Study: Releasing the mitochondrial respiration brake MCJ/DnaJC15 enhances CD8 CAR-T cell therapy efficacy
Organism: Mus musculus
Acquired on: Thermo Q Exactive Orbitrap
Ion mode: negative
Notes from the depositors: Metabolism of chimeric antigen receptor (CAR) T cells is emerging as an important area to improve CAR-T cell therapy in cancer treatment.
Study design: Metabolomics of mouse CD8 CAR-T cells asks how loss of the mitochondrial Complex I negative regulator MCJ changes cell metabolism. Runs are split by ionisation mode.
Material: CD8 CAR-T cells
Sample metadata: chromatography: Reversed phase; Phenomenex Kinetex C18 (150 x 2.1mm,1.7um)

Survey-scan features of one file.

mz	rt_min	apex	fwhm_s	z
298.130	1.80	1.5e5	2	-
214.109	1.80	1.1e5	2	-
242.070	1.80	1.1e5	2	-
177.056	1.80	9.2e4	3	-
351.145	1.80	8.6e4	3	-
306.119	1.80	7.2e4	2	-
503.214	1.80	6.7e4	2	-
457.208	1.80	6.4e4	4	-
367.176	1.80	5.9e4	2	-
309.134	1.80	5.6e4	3	-
249.078	1.81	6.1e5	2	2
213.113	1.81	6.1e5	3	1
135.045	1.81	3.3e5	2	-
464.302	1.81	1.8e5	2	-
519.149	1.81	1.8e5	2	-
231.160	1.81	1.4e5	3	-
203.129	1.81	1.3e5	3	-
84.991	1.81	1.3e5	4	-
169.123	1.81	9.9e4	3	-
397.187	1.81	8.4e4	3	-
252.073	1.81	8.0e4	1	-
98.949	1.81	7.8e4	5	-
350.109	1.81	7.6e4	1	-
263.150	1.81	7.2e4	4	-
339.145	1.81	6.3e4	4	-
134.987	1.81	6.3e4	2	-
272.159	1.81	5.9e4	2	-
131.035	1.81	5.4e4	4	-
195.139	1.81	5.1e4	2	-
197.020	1.81	4.8e5	2	-
269.140	1.81	3.0e5	11	-
127.113	1.81	2.2e5	2	-
268.983	1.81	2.0e5	2	-
235.137	1.81	1.8e5	2	-
312.973	1.81	1.5e5	2	-
515.288	1.81	1.1e5	2	-
404.201	1.81	9.7e4	6	-
307.122	1.81	9.7e4	2	-
297.147	1.81	9.1e4	2	-
183.139	1.81	8.6e4	3	-
